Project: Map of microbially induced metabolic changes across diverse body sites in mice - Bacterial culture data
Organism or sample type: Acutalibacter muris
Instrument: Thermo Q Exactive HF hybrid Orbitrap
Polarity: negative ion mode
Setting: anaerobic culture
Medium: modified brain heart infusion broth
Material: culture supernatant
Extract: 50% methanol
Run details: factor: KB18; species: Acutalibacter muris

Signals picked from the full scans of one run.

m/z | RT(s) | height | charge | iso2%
264.933 | 391 | 8.8e5 | - | -
229.082 | 391 | 3.1e5 | 1 | -
484.868 | 391 | 1.8e5 | 1 | -
297.069 | 391 | 1.3e5 | 1 | -
112.963 | 393 | 1.5e5 | - | -
196.946 | 394 | 2.2e5 | 1 | -
225.060 | 395 | 2.9e5 | 1 | 2
416.881 | 395 | 1.8e5 | - | -
113.007 | 395 | 1.6e5 | - | -
128.959 | 396 | 1.3e6 | 1 | -
348.894 | 396 | 1.8e5 | 1 | 3
213.123 | 396 | 1.6e5 | 1 | -
113.007 | 397 | 1.3e5 | - | -
398.090 | 397 | 1.9e5 | - | -
112.963 | 397 | 1.4e5 | - | -
155.873 | 398 | 8.6e5 | - | -
157.871 | 398 | 3.6e5 | - | -
157.870 | 398 | 2.2e5 | - | -
113.007 | 398 | 1.4e5 | - | -
238.930 | 399 | 6.5e5 | - | -
306.918 | 399 | 4.4e5 | - | -
296.889 | 399 | 3.1e5 | - | -
240.928 | 399 | 2.1e5 | - | -
322.891 | 399 | 1.6e5 | - | -
224.802 | 399 | 1.6e5 | - | -
374.905 | 399 | 1.5e5 | - | -
254.904 | 399 | 1.4e5 | - | -
118.930 | 399 | 2.2e5 | - | -
180.899 | 399 | 2.0e5 | - | -
261.123 | 399 | 1.3e5 | 1 | -
205.839 | 400 | 3.0e5 | - | -
207.836 | 400 | 2.5e5 | - | -
197.807 | 401 | 6.2e6 | 1 | 48
195.810 | 401 | 5.0e6 | 1 | -
324.761 | 401 | 2.0e5 | - | -
340.735 | 401 | 1.4e5 | - | -
152.883 | 401 | 1.6e6 | - | -
150.886 | 401 | 1.5e6 | - | -
268.800 | 401 | 1.4e6 | - | -
270.797 | 401 | 9.7e5 | - | -
266.803 | 401 | 9.4e5 | - | -
210.841 | 401 | 7.9e5 | - | -
284.773 | 401 | 6.2e5 | - | -
201.801 | 401 | 6.1e5 | 1 | 7
208.844 | 401 | 6.0e5 | - | -
282.776 | 401 | 4.2e5 | - | -
286.770 | 401 | 4.0e5 | - | -
212.838 | 401 | 3.9e5 | - | -
326.758 | 401 | 3.7e5 | - | -
193.815 | 401 | 3.3e5 | - | -
328.755 | 401 | 2.8e5 | - | -
272.794 | 401 | 2.7e5 | - | -
168.857 | 401 | 2.5e5 | - | -
342.732 | 401 | 2.4e5 | - | -
166.860 | 401 | 2.3e5 | - | -
226.815 | 401 | 2.3e5 | - | -
344.729 | 401 | 1.9e5 | - | -
224.818 | 401 | 1.7e5 | - | -
384.716 | 401 | 1.4e5 | - | -
400.690 | 401 | 1.3e5 | - | -
402.687 | 401 | 1.3e5 | - | -
288.767 | 401 | 1.3e5 | - | -
300.747 | 401 | 1.2e5 | - | -
112.896 | 401 | 1.2e5 | - | -
92.928 | 402 | 1.6e7 | - | -
94.925 | 402 | 1.1e7 | - | -
96.922 | 402 | 1.8e6 | - | -
108.901 | 402 | 1.1e6 | - | -
110.899 | 402 | 7.1e5 | - | -
154.880 | 402 | 5.1e5 | - | -
386.713 | 402 | 1.3e5 | - | -
128.035 | 402 | 2.3e5 | - | -
160.841 | 403 | 1.4e7 | - | -
162.838 | 403 | 1.3e7 | 1 | 31
158.846 | 403 | 8.7e5 | - | -
132.867 | 403 | 6.5e5 | - | -
166.832 | 403 | 4.6e5 | - | -
134.864 | 403 | 3.9e5 | - | -
161.842 | 403 | 3.3e5 | - | -
320.074 | 403 | 3.0e5 | 1 | 34
134.865 | 403 | 2.7e5 | - | -
215.032 | 403 | 2.4e5 | 1 | 29
136.862 | 403 | 1.5e5 | - | -
164.071 | 405 | 1.3e6 | 1 | -
232.058 | 405 | 2.8e5 | 1 | -
269.080 | 406 | 5.3e5 | 1 | 32
229.118 | 406 | 1.4e5 | 1 | -
233.103 | 407 | 4.6e5 | 1 | -
201.124 | 408 | 4.4e5 | 1 | -
257.077 | 409 | 7.1e5 | 1 | 4
278.828 | 409 | 2.4e5 | - | -
220.870 | 409 | 2.1e5 | - | -
218.873 | 409 | 2.1e5 | - | -
276.831 | 409 | 1.7e5 | - | -
160.915 | 409 | 1.7e5 | - | -
286.860 | 410 | 2.2e5 | - | -
170.870 | 410 | 1.4e5 | - | -
126.880 | 410 | 1.2e5 | - | -
102.956 | 412 | 4.3e6 | 1 | 34
130.087 | 412 | 2.1e6 | 1 | -
383.228 | 412 | 6.8e5 | 1 | 1
288.857 | 412 | 2.0e5 | - | -
198.074 | 412 | 6.3e5 | 1 | -
296.889 | 412 | 2.7e5 | 1 | 64
230.899 | 412 | 2.0e5 | - | -
225.061 | 412 | 1.4e5 | 1 | -
283.162 | 412 | 1.2e5 | - | -
228.902 | 413 | 3.0e5 | - | -
238.931 | 414 | 6.6e5 | 1 | -
170.943 | 414 | 3.7e5 | - | -
168.066 | 414 | 3.6e5 | - | -
172.940 | 414 | 1.2e5 | - | -
306.918 | 416 | 4.9e5 | 1 | 33
528.280 | 416 | 4.3e5 | 1 | 4
374.905 | 416 | 2.1e5 | 1 | 33
240.928 | 416 | 2.1e5 | 1 | -
322.891 | 416 | 1.5e5 | - | -
442.892 | 416 | 1.2e5 | 1 | 30
276.016 | 417 | 1.4e5 | 1 | 5
112.985 | 418 | 1.8e7 | 1 | 1
248.959 | 418 | 2.3e6 | 1 | 1
180.972 | 418 | 1.7e6 | 1 | 1
316.946 | 418 | 1.3e6 | 1 | 2
113.988 | 418 | 4.0e5 | - | -
452.921 | 418 | 2.5e5 | 1 | 3
468.894 | 418 | 1.4e5 | 1 | 9
384.933 | 419 | 5.1e5 | 1 | 2
201.124 | 419 | 4.5e5 | 1 | -
332.920 | 419 | 3.3e5 | 1 | 7
400.907 | 419 | 2.0e5 | 1 | 8
124.007 | 419 | 5.3e5 | - | -
264.933 | 419 | 3.4e5 | 1 | 7
191.994 | 419 | 1.5e5 | - | -
258.914 | 420 | 1.3e5 | 1 | -
271.069 | 422 | 1.5e6 | 1 | 1
203.082 | 422 | 9.7e5 | 1 | -
339.056 | 422 | 6.9e5 | 1 | 1
407.043 | 422 | 2.4e5 | 1 | -
475.030 | 422 | 1.2e5 | 1 | -
287.043 | 423 | 1.7e5 | 1 | 7
57.975 | 423 | 1.6e5 | - | -
355.030 | 423 | 1.3e5 | 1 | 8
326.902 | 424 | 1.2e5 | - | -
207.088 | 426 | 2.8e5 | 1 | -
148.043 | 427 | 1.9e6 | 1 | 4
216.030 | 427 | 1.7e6 | 1 | 4
252.145 | 427 | 5.7e5 | 1 | -
284.017 | 427 | 4.2e5 | 1 | 4
352.004 | 427 | 2.0e5 | 1 | 4
298.151 | 427 | 1.7e5 | 1 | -
398.090 | 432 | 2.6e5 | - | -
215.066 | 435 | 7.6e5 | 1 | 1
157.871 | 435 | 2.6e5 | - | -
283.053 | 435 | 1.8e5 | 1 | 2
91.003 | 436 | 4.3e5 | - | -
178.880 | 436 | 2.5e5 | - | -
157.871 | 436 | 1.9e5 | - | -
155.873 | 437 | 7.2e5 | - | -
190.928 | 437 | 6.9e5 | - | -
146.938 | 437 | 4.2e5 | 1 | 1
247.808 | 437 | 1.4e5 | - | -
499.202 | 437 | 1.6e5 | 1 | -
243.061 | 439 | 3.4e5 | 1 | 1
286.176 | 440 | 2.5e5 | 1 | -
91.003 | 443 | 4.1e5 | - | -
231.134 | 443 | 2.4e5 | 1 | -
184.058 | 444 | 4.4e5 | 1 | 1
235.108 | 444 | 3.2e5 | 1 | -
262.001 | 444 | 1.3e5 | 1 | 7
248.053 | 445 | 1.2e6 | 1 | 1
116.071 | 445 | 7.8e5 | 1 | -
126.904 | 445 | 3.8e5 | - | -
316.040 | 445 | 2.7e5 | 1 | -
264.027 | 445 | 1.7e5 | 1 | 6
331.106 | 445 | 1.4e5 | - | -
180.066 | 446 | 1.4e6 | 1 | -
330.202 | 449 | 2.3e5 | 1 | -
91.003 | 449 | 4.3e5 | - | -
252.145 | 449 | 4.0e5 | 1 | -
298.151 | 449 | 2.7e5 | 1 | -
162.076 | 449 | 1.9e5 | 1 | -
132.867 | 452 | 1.8e5 | - | -
401.128 | 452 | 1.2e5 | 1 | -
330.103 | 452 | 1.4e6 | 1 | 6
305.017 | 452 | 5.3e5 | 1 | -
178.880 | 456 | 2.1e5 | 1 | 44
247.809 | 456 | 1.5e5 | - | -
248.959 | 458 | 4.0e5 | 1 | 2
560.273 | 459 | 2.8e5 | 1 | 4
316.946 | 459 | 1.8e5 | - | -
255.095 | 463 | 3.1e5 | 1 | -
187.108 | 464 | 1.7e6 | 1 | 1
291.145 | 465 | 1.5e5 | 1 | -
221.092 | 465 | 3.6e5 | 1 | -
217.118 | 466 | 9.5e5 | 1 | 1
244.129 | 466 | 2.0e5 | 1 | -
285.105 | 466 | 1.2e5 | 1 | -
231.134 | 467 | 9.2e5 | 1 | 1
273.156 | 467 | 5.4e5 | 1 | -
319.161 | 467 | 2.8e5 | 1 | -
91.003 | 468 | 3.7e5 | - | -
251.102 | 468 | 1.3e5 | 1 | -
489.233 | 469 | 1.3e5 | 1 | -
219.080 | 471 | 6.5e5 | 1 | 4
473.205 | 471 | 5.5e5 | 1 | 4
344.181 | 471 | 1.2e5 | 1 | -
187.108 | 471 | 3.1e6 | 1 | -
255.095 | 471 | 3.6e5 | 1 | -
316.186 | 471 | 2.0e5 | 1 | -
259.129 | 475 | 4.4e5 | 1 | -
256.093 | 477 | 3.1e5 | 1 | -
132.867 | 477 | 2.1e5 | - | -
224.802 | 477 | 1.5e5 | - | -
134.864 | 477 | 1.3e5 | - | -
251.102 | 478 | 1.7e5 | 1 | -
258.145 | 478 | 1.6e5 | 1 | -
302.171 | 478 | 1.4e5 | 1 | -
173.092 | 480 | 1.4e6 | 1 | -
241.079 | 480 | 1.9e5 | - | -
91.003 | 480 | 3.7e5 | - | -
332.181 | 480 | 2.8e5 | 1 | -
118.050 | 482 | 3.2e6 | 1 | -
186.037 | 482 | 1.1e6 | 1 | 1
259.090 | 482 | 3.9e5 | 1 | -
288.155 | 482 | 1.7e5 | 1 | -
728.342 | 482 | 1.6e5 | 1 | 7
74.024 | 482 | 1.4e5 | - | -
259.129 | 483 | 1.5e6 | 1 | 1
203.103 | 483 | 6.8e5 | 1 | -
301.150 | 483 | 2.7e5 | 1 | -
205.064 | 483 | 1.6e5 | - | -
330.165 | 483 | 1.4e5 | 1 | -
88.040 | 483 | 1.4e5 | - | -
223.083 | 483 | 1.2e5 | 1 | -
650.386 | 484 | 5.3e5 | - | -
217.118 | 484 | 2.3e6 | 1 | 1
285.105 | 484 | 2.3e5 | 1 | -
235.075 | 485 | 2.5e5 | 1 | 4
342.165 | 486 | 1.7e5 | 1 | -
185.092 | 486 | 1.6e5 | - | -
245.113 | 487 | 8.2e5 | 1 | -
173.092 | 487 | 7.9e5 | 1 | -
318.165 | 487 | 5.1e5 | 1 | -
369.213 | 487 | 1.5e5 | 1 | -
666.344 | 487 | 1.4e5 | 1 | -
316.150 | 487 | 1.2e5 | 1 | -
288.155 | 487 | 2.0e5 | 1 | -
506.234 | 488 | 5.3e5 | - | -
576.232 | 488 | 2.4e5 | - | -
88.040 | 488 | 2.4e5 | - | -
130.062 | 488 | 1.7e5 | - | -
258.145 | 489 | 1.3e6 | 1 | 1
682.375 | 489 | 1.7e5 | 1 | -
132.867 | 489 | 1.4e5 | - | -
244.129 | 490 | 1.6e6 | 1 | 1
91.003 | 490 | 3.7e5 | - | -
274.140 | 490 | 2.0e5 | 1 | -
104.035 | 491 | 3.0e6 | 1 | 1
172.022 | 491 | 5.3e5 | 1 | -
231.059 | 491 | 4.4e5 | - | -
131.046 | 492 | 1.3e6 | 1 | -
245.113 | 492 | 5.1e5 | 1 | -
74.024 | 492 | 1.6e5 | - | -
113.035 | 492 | 1.3e5 | - | -
342.165 | 492 | 1.3e5 | - | -
159.077 | 493 | 1.2e6 | 1 | -
145.061 | 493 | 3.1e5 | - | -
304.150 | 493 | 2.7e5 | 1 | -
231.097 | 493 | 1.9e5 | 1 | -
315.166 | 493 | 1.3e5 | 1 | -
199.033 | 493 | 1.3e5 | 1 | -
203.103 | 493 | 9.9e5 | 1 | -
426.234 | 493 | 3.4e5 | 1 | 1
215.103 | 493 | 1.6e5 | 1 | -
227.064 | 493 | 1.2e5 | - | -
301.150 | 494 | 4.7e5 | 1 | -
288.155 | 494 | 1.6e5 | 1 | -
574.333 | 495 | 2.4e5 | 1 | 4
308.124 | 495 | 1.4e5 | - | -
190.928 | 496 | 7.6e5 | 1 | 7
672.334 | 496 | 2.8e5 | 1 | 6
655.255 | 496 | 2.0e5 | 1 | -
160.841 | 496 | 1.5e5 | - | -
162.838 | 496 | 1.4e5 | - | -
170.870 | 496 | 1.2e5 | - | -
91.003 | 496 | 3.6e5 | - | -
260.124 | 497 | 6.6e5 | 1 | -
442.229 | 497 | 2.2e5 | 1 | -
244.129 | 497 | 2.1e5 | 1 | -
230.113 | 497 | 2.0e5 | - | -
626.295 | 498 | 3.3e5 | 1 | -
164.038 | 498 | 1.6e5 | - | -
146.938 | 499 | 5.9e5 | 1 | -
231.930 | 499 | 4.1e5 | - | -
126.880 | 499 | 1.9e5 | - | -
102.948 | 499 | 1.6e5 | - | -
336.857 | 499 | 1.3e5 | - | -
128.877 | 499 | 1.2e5 | - | -
146.045 | 499 | 1.2e7 | 1 | 1
189.087 | 499 | 1.5e6 | 1 | -
128.035 | 499 | 8.8e5 | 1 | -
102.056 | 499 | 5.4e5 | 1 | -
243.097 | 499 | 4.0e5 | - | -
214.032 | 499 | 3.2e5 | 1 | -
558.275 | 499 | 2.0e5 | 1 | -
168.027 | 499 | 1.4e5 | - | -
344.038 | 499 | 1.3e5 | - | -
374.155 | 499 | 1.3e5 | 1 | -
145.061 | 500 | 8.4e5 | 1 | -
219.098 | 500 | 8.2e5 | - | -
517.213 | 500 | 1.5e5 | 1 | -
345.176 | 502 | 4.3e5 | 1 | -
265.093 | 502 | 2.2e5 | - | -
387.187 | 502 | 1.8e5 | 1 | -
217.082 | 503 | 5.4e5 | 1 | -
580.307 | 503 | 3.1e5 | - | -
175.072 | 504 | 6.0e5 | 1 | -
267.145 | 504 | 3.9e5 | 1 | -
499.250 | 504 | 1.5e5 | 1 | -
100.933 | 505 | 3.1e6 | 1 | 3
242.113 | 505 | 1.9e5 | - | -
113.926 | 505 | 1.5e5 | - | -
214.048 | 505 | 1.4e5 | - | -
101.933 | 505 | 3.4e5 | - | -
205.082 | 505 | 3.1e5 | 1 | -
98.939 | 505 | 1.5e5 | 1 | 2
247.092 | 505 | 1.2e5 | - | -
115.920 | 506 | 2.8e6 | - | -
144.923 | 506 | 1.6e6 | - | -
116.920 | 506 | 3.0e5 | 1 | -
256.129 | 507 | 7.4e5 | 1 | -
228.098 | 507 | 5.7e5 | 1 | -
359.156 | 507 | 2.1e5 | 1 | -
118.924 | 507 | 1.8e5 | - | -
145.923 | 507 | 1.8e5 | - | -
364.197 | 508 | 1.9e6 | 1 | -
216.098 | 508 | 3.8e5 | - | -
393.151 | 508 | 1.3e5 | - | -
227.114 | 508 | 4.1e5 | - | -
202.082 | 508 | 1.3e5 | - | -
161.056 | 508 | 1.2e5 | - | -
267.145 | 509 | 7.8e5 | 1 | -
233.077 | 509 | 1.6e5 | 1 | -
191.066 | 510 | 1.6e5 | - | -
275.087 | 510 | 1.5e5 | - | -
317.145 | 511 | 6.4e5 | 1 | -
286.187 | 511 | 3.3e5 | 1 | -
292.165 | 511 | 1.3e5 | - | -
132.030 | 511 | 9.9e5 | 1 | -
258.181 | 511 | 9.0e5 | 1 | -
302.100 | 511 | 2.6e5 | - | -
232.093 | 511 | 2.5e5 | 1 | -
91.003 | 512 | 4.0e5 | - | -
303.129 | 512 | 2.2e5 | 1 | -
523.322 | 512 | 1.8e5 | 1 | -
474.182 | 512 | 1.6e5 | 1 | -
524.245 | 512 | 1.5e5 | - | -
134.894 | 513 | 2.2e5 | - | -
354.177 | 513 | 1.8e5 | 1 | 2
334.124 | 513 | 1.7e5 | - | -
171.006 | 514 | 9.8e5 | 1 | 1
274.103 | 514 | 1.6e5 | - | -
154.061 | 514 | 2.8e6 | 1 | -
444.226 | 514 | 4.7e5 | 1 | -
395.203 | 514 | 3.3e5 | 1 | -
253.129 | 514 | 2.7e5 | - | -
673.266 | 514 | 1.2e5 | 1 | -
173.104 | 515 | 1.6e7 | 1 | -
131.082 | 515 | 1.4e6 | 1 | -
202.928 | 515 | 6.0e5 | 1 | 2
241.091 | 515 | 3.7e5 | - | -
347.214 | 515 | 3.3e5 | - | -
158.938 | 515 | 2.6e5 | - | -
174.101 | 515 | 2.4e5 | - | -
272.171 | 515 | 1.9e5 | - | -
156.077 | 515 | 1.5e5 | - | -
219.109 | 515 | 1.4e5 | - | -
483.291 | 516 | 2.9e5 | 1 | -
244.165 | 516 | 1.2e6 | 1 | -
387.223 | 516 | 1.6e5 | 1 | -
145.098 | 517 | 5.1e6 | 1 | -
319.124 | 517 | 4.2e5 | - | -
251.114 | 517 | 3.9e5 | - | -
255.109 | 517 | 3.0e5 | 1 | -
245.022 | 517 | 1.8e5 | - | -
213.085 | 517 | 1.2e5 | - | -
225.098 | 518 | 1.1e6 | 1 | -
89.024 | 518 | 8.6e5 | 1 | -
345.213 | 518 | 2.5e5 | 1 | -
300.040 | 518 | 2.1e5 | 1 | -
331.197 | 518 | 1.6e5 | 1 | -
119.034 | 518 | 1.6e5 | 1 | -
264.145 | 518 | 1.5e5 | - | -
242.150 | 519 | 1.5e5 | 1 | -
384.223 | 519 | 3.1e5 | 1 | -
171.946 | 519 | 2.9e5 | 1 | 2
244.140 | 519 | 1.7e5 | - | -
216.134 | 520 | 4.0e5 | 1 | -
241.093 | 520 | 2.7e5 | - | -
246.145 | 521 | 2.8e5 | 1 | -
